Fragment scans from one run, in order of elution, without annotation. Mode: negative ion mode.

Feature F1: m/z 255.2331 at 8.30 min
255.2326;1.000

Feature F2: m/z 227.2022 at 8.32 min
188.9398;0.758
227.2007;1.000

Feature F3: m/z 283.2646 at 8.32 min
178.9366;0.048
283.2639;1.000

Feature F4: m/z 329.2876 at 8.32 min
283.2661;0.161
284.2617;0.036
293.1693;0.024
311.2751;0.040
313.2583;0.088
314.2545;0.030
329.2883;1.000

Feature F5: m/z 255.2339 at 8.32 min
255.2323;1.000

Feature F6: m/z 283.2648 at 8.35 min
283.2644;1.000

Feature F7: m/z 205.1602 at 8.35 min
189.1273;0.026
205.1599;1.000

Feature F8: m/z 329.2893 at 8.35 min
244.8635;0.036
283.2664;0.153
284.2667;0.060
311.2740;0.028
313.2593;0.100
329.2895;1.000

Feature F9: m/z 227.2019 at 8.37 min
227.2012;1.000

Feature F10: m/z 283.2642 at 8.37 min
283.2650;1.000

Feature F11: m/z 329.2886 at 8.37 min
188.9400;0.031
283.2651;0.188
311.2805;0.067
312.2819;0.032
313.2589;0.142
329.2889;1.000

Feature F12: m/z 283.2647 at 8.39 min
283.2638;1.000

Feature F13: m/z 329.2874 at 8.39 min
246.8992;0.039
283.2656;0.200
284.2670;0.063
311.2796;0.060
312.2830;0.022
313.2442;0.023
313.2563;0.096
329.2885;1.000

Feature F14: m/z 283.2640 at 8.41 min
168.0332;0.046
283.2653;1.000

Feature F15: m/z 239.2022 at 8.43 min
221.0704;0.363
239.2009;1.000

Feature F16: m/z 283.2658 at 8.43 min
283.2641;1.000

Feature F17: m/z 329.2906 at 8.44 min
283.2662;0.106
284.2662;0.026
284.2786;0.020
287.9739;0.039
311.2777;0.166
313.2558;0.115
329.2886;1.000

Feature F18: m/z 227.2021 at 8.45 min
188.9375;0.292
227.2017;1.000

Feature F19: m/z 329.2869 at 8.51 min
283.2672;0.068
284.2742;0.030
311.2759;0.056
313.2567;0.117
314.2600;0.029
329.2885;1.000

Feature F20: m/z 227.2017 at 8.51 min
227.2021;1.000

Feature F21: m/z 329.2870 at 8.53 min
188.9417;0.016
283.2660;0.045
284.2712;0.017
311.2777;0.084
312.2819;0.013
313.2573;0.101
329.2886;1.000

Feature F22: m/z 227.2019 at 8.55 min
227.2021;1.000

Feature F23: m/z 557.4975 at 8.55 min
227.2017;1.000
228.2050;0.160

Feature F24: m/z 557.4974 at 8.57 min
227.2019;1.000
228.2036;0.090

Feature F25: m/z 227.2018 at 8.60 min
188.9350;0.028
227.2014;1.000

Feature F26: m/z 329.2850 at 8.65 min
283.2658;0.112
284.2686;0.060
311.2750;0.080
313.2576;0.150
329.2880;1.000

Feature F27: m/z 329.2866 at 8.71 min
167.0272;0.014
199.2251;0.014
283.2635;0.069
284.2705;0.016
295.2473;0.013
311.2773;0.093
312.2757;0.024
313.2545;0.070
314.2560;0.023
329.2881;1.000

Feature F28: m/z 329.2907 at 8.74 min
283.2647;0.065
284.2677;0.028
296.2520;0.016
311.2777;0.105
312.2784;0.017
313.2585;0.082
314.2639;0.019
329.2881;1.000

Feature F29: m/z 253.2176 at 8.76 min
253.2119;1.000

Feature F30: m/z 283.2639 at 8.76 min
283.2647;1.000

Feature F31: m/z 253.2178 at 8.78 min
253.2157;1.000

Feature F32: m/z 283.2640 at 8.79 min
268.1970;0.047
283.2649;1.000

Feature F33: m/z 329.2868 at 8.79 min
283.2655;0.075
284.2742;0.014
311.2790;0.086
312.2810;0.015
313.2565;0.053
314.2649;0.018
329.2880;1.000

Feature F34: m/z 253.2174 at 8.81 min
253.2171;1.000

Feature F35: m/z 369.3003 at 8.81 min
127.0395;1.000

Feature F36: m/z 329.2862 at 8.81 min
283.2641;0.146
284.2697;0.019
295.2497;0.016
311.2751;0.054
312.2780;0.022
313.2567;0.126
329.2884;1.000

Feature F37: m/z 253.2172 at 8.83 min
235.2072;0.078
253.2180;1.000

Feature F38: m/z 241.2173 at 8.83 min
184.0036;0.233
241.2186;1.000

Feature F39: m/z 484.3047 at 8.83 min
115.0172;0.464
312.2927;1.000
313.2936;0.229

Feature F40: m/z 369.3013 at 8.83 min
284.2703;1.000

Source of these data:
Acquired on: Bruker timsTOF
Study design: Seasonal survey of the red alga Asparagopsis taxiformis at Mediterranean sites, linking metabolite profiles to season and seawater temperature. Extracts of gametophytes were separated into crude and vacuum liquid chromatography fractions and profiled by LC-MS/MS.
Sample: run type: blank
Dataset: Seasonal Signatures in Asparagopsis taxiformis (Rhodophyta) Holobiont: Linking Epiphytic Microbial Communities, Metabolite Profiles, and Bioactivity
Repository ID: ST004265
